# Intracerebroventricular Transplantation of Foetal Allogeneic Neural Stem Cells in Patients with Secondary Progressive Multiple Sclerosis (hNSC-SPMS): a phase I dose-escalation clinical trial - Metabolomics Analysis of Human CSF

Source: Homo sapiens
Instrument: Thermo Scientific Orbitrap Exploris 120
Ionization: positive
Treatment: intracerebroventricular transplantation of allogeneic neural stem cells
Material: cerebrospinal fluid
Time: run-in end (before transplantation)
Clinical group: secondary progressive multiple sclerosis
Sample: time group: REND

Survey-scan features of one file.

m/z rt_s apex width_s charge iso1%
385.220 111 4.5e5 1 - -
308.978 111 4.2e5 1 - -
363.238 111 4.0e5 1 - -
269.172 111 2.7e5 2 - -
252.157 111 2.6e5 1 - -
198.056 111 2.0e5 1 - -
267.120 111 1.4e5 2 - -
113.096 111 1.2e5 1 - -
255.157 111 1.0e5 3 - -
90.008 111 9.2e4 2 - -
157.086 111 7.1e4 3 - -
117.960 111 6.2e4 5 - -
130.050 111 4.7e4 14 - -
111.519 111 4.0e5 14 - -
110.522 111 2.7e5 2 - -
102.092 111 2.1e5 1 - -
303.178 111 1.8e5 1 - -
160.079 111 1.6e5 1 - -
237.157 111 1.1e5 1 - -
169.085 111 8.7e4 2 - -
112.520 111 8.0e4 8 - -
187.097 111 7.0e4 6 - -
195.100 111 6.3e4 6 - -
209.078 111 5.0e4 2 - -
83.038 111 4.5e4 2 - -
238.141 112 1.1e5 3 - -
281.136 112 7.5e4 2 - -
185.081 112 6.4e4 7 - -
147.031 112 5.9e4 5 - -
103.508 112 5.8e4 6 - -
173.080 112 5.1e4 9 - -
312.202 112 7.8e5 1 - -
94.045 112 3.0e5 14 - -
345.227 112 2.1e5 1 - -
257.168 112 1.7e5 2 - -
156.991 112 1.3e5 9 - -
185.079 112 1.3e5 2 - -
73.065 112 9.2e4 2 - -
295.115 112 7.8e4 4 - -
356.228 112 5.0e5 1 - -
229.191 112 3.3e5 1 - -
255.120 112 1.3e5 2 - -
251.173 112 1.1e5 1 - -
237.110 112 8.7e4 6 - -
110.060 112 7.9e4 3 - -
245.136 113 4.5e5 2 - -
400.254 113 2.3e5 1 - -
123.081 113 1.6e5 1 - -
321.131 113 1.4e5 2 - -
209.115 113 1.1e5 2 - -
157.989 113 9.6e4 6 - -
299.149 113 5.8e4 4 - -
87.004 113 5.5e4 7 - -
211.144 113 6.8e5 2 1 11
149.117 113 4.9e5 1 - -
243.120 113 2.5e5 1 - -
224.126 113 1.1e5 2 - -
221.078 113 9.7e4 1 - -
269.138 113 8.6e4 4 - -
112.520 113 7.3e4 3 - -
214.144 113 6.9e4 3 - -
175.090 113 5.5e4 16 - -
329.160 113 5.8e5 85 - -
236.126 113 1.9e5 1 - -
301.126 113 1.5e5 1 - -
169.086 113 1.0e5 4 - -
209.128 113 8.9e4 2 - -
178.159 113 7.6e4 4 - -
116.107 113 6.4e4 3 - -
241.180 113 6.3e4 9 - -
223.180 113 5.4e4 3 - -
159.113 113 5.1e4 4 - -
152.071 113 5.1e4 4 - -
669.175 113 5.0e4 4 - -
212.126 113 8.0e5 2 1 9
287.146 113 4.1e5 2 - -
119.086 113 4.1e5 9 - -
210.089 113 3.8e5 2 - -
100.076 113 2.7e5 13 - -
217.191 113 2.0e5 1 - -
137.096 113 1.9e5 1 - -
154.556 113 1.9e5 1 - -
195.113 113 1.6e5 1 - -
272.058 113 1.6e5 1 - -
128.071 113 1.2e5 9 - -
303.058 113 1.2e5 6 - -
365.241 113 1.2e5 2 - -
88.076 113 1.1e5 3 - -
143.049 113 8.8e4 1 - -
93.504 113 7.5e4 8 - -
344.215 113 6.6e4 77 - -
201.112 113 6.6e4 6 - -
151.075 113 6.3e4 6 - -
158.081 113 5.8e4 12 - -
668.177 113 5.7e4 21 - -
194.975 113 5.5e4 7 - -
143.107 113 5.3e4 7 - -
99.044 113 4.7e4 2 - -
145.035 113 4.5e4 3 - -
215.125 114 4.9e5 2 - -
361.222 114 2.5e5 85 - -
170.096 114 1.8e5 17 - -
131.974 114 1.7e5 12 - -
77.999 114 1.3e5 14 - -
84.081 114 8.9e4 3 - -
281.172 114 8.7e4 5 - -
95.086 114 8.3e4 1 - -
136.062 114 7.3e4 14 - -
167.999 114 7.2e4 13 - -
127.075 114 7.2e4 3 - -
217.104 114 6.6e4 5 - -
279.232 114 6.3e4 8 - -
338.342 114 6.2e4 15 - -
285.242 114 6.0e4 11 - -
115.039 114 5.6e4 7 - -
303.253 114 5.1e4 13 - -
90.055 114 4.8e4 5 - -
118.050 114 4.8e4 11 - -
155.993 114 4.8e4 2 - -
130.086 114 4.7e4 2 - -
237.221 114 4.7e4 11 - -
84.044 114 3.3e5 6 - -
317.194 114 2.6e5 1 - -
102.055 114 1.8e5 10 - -
225.110 114 1.4e5 2 - -
90.008 114 1.3e5 3 - -
115.964 114 1.3e5 8 - -
537.150 114 9.7e4 11 - -
282.279 114 8.3e4 18 - -
188.128 114 8.1e4 2 - -
217.180 114 7.5e4 3 - -
129.091 114 7.3e4 1 - -
124.039 114 6.7e4 12 - -
158.986 114 6.6e4 10 - -
111.969 114 6.1e4 11 - -
113.060 114 5.1e4 2 - -
559.132 114 3.6e5 20 1 49
265.105 114 1.3e5 4 - -
195.186 114 1.2e5 1 - -
201.185 114 1.1e5 1 - -
521.136 114 1.0e5 19 - -
146.081 114 6.7e4 12 - -
213.076 114 6.6e4 9 - -
115.016 114 5.2e4 5 - -
187.126 114 4.9e4 11 - -
81.070 114 4.5e4 1 - -
271.152 114 8.1e5 1 - -
193.084 114 1.8e5 1 - -
171.101 114 1.2e5 3 - -
285.131 114 7.6e4 3 - -
325.162 114 6.6e4 4 - -
331.173 114 6.1e4 2 - -
231.159 114 5.9e4 2 - -
125.096 114 5.7e4 6 - -
246.243 115 8.2e5 1 - -
206.115 115 7.7e5 1 - -
137.133 115 4.2e5 1 - -
175.034 115 3.7e5 3 - -
184.133 115 2.9e5 1 - -
99.014 115 2.3e5 4 - -
268.152 115 1.5e5 2 - -
235.094 115 1.1e5 4 - -
135.117 115 8.7e4 2 - -
115.076 115 7.6e4 5 - -
195.123 115 7.5e4 4 - -
327.142 115 7.5e4 1 - -
241.104 115 7.1e4 1 - -
311.009 115 6.2e4 2 - -
165.091 115 5.5e4 10 - -
248.126 115 5.5e5 1 - -
441.246 115 3.0e5 1 1 21
118.528 115 2.0e5 17 - -
253.104 115 9.3e4 4 - -
223.094 115 6.9e4 3 - -
309.131 115 6.6e4 9 - -
311.146 115 6.4e4 6 - -
285.203 115 6.0e4 1 - -
213.149 115 5.2e4 6 - -
198.149 115 6.4e5 1 - -
269.136 115 5.3e5 1 - -
238.141 115 5.2e5 1 - -
171.099 115 3.9e5 1 - -
216.159 115 3.7e5 1 - -
97.515 115 2.4e5 13 - -
163.039 115 1.5e5 1 - -
238.120 115 1.3e5 1 - -
327.217 115 1.1e5 2 - -
227.128 115 8.0e4 3 - -
277.105 115 7.5e4 3 - -
174.029 115 4.6e4 2 - -
140.068 116 3.7e5 11 - -
250.141 116 3.2e5 1 - -
356.280 116 3.2e5 1 - -
171.014 116 2.5e5 1 - -
111.522 116 2.1e5 16 - -
194.030 116 2.0e5 1 - -
630.192 116 1.6e5 2 - -
228.159 116 1.6e5 1 - -
197.000 116 1.3e5 1 - -
555.176 116 1.2e5 6 - -
